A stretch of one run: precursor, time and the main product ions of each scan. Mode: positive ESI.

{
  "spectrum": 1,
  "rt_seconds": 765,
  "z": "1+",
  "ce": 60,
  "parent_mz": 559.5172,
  "ions": [
  {"x": 55.0553, "h": 8},
  {"x": 118.8622, "h": 10},
  {"x": 259.2376, "h": 9},
  {"x": 552.7688, "h": 10},
  {"x": 559.5137, "h": 100}
]
}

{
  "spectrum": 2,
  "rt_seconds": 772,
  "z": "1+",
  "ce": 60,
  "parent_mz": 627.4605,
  "ions": [
  {"x": 55.0552, "h": 9},
  {"x": 56.9881, "h": 7},
  {"x": 91.0549, "h": 12},
  {"x": 105.0703, "h": 10},
  {"x": 117.0830, "h": 8},
  {"x": 120.9825, "h": 8},
  {"x": 141.9514, "h": 8},
  {"x": 147.8718, "h": 10},
  {"x": 627.4595, "h": 100}
]
}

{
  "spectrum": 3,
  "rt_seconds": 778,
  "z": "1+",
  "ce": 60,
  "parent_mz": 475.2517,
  "ions": [
  {"x": 81.0524, "h": 16},
  {"x": 100.0979, "h": 13},
  {"x": 129.9719, "h": 15},
  {"x": 429.2455, "h": 24},
  {"x": 475.2489, "h": 100}
]
}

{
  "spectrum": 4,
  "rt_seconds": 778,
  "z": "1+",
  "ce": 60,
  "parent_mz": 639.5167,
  "ions": [
  {"x": 67.0549, "h": 100},
  {"x": 71.9958, "h": 67},
  {"x": 81.0709, "h": 86},
  {"x": 114.9474, "h": 73},
  {"x": 162.9279, "h": 76},
  {"x": 177.9407, "h": 91}
]
}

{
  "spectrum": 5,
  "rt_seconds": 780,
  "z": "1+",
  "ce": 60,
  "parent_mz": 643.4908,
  "ions": [
  {"x": 63.9154, "h": 6},
  {"x": 66.0330, "h": 5},
  {"x": 262.9851, "h": 7},
  {"x": 327.8122, "h": 6},
  {"x": 349.2349, "h": 11},
  {"x": 520.9241, "h": 8},
  {"x": 643.4907, "h": 100}
]
}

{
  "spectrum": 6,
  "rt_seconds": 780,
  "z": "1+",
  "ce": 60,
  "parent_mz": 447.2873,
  "ions": [
  {"x": 59.0503, "h": 4},
  {"x": 90.9951, "h": 4},
  {"x": 91.0546, "h": 7},
  {"x": 107.9678, "h": 6},
  {"x": 135.0802, "h": 8},
  {"x": 165.0912, "h": 8},
  {"x": 182.0013, "h": 5},
  {"x": 187.0369, "h": 100},
  {"x": 277.8831, "h": 4},
  {"x": 447.2890, "h": 21}
]
}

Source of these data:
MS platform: Thermo Q Exactive Orbitrap
Run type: pooled QC
Sample: chromatography: Reversed phase; ACQUITY UPLC HSS T3 (100 x 2.1mm, 1.8um); material: Feces; duration: 2 weeks
Data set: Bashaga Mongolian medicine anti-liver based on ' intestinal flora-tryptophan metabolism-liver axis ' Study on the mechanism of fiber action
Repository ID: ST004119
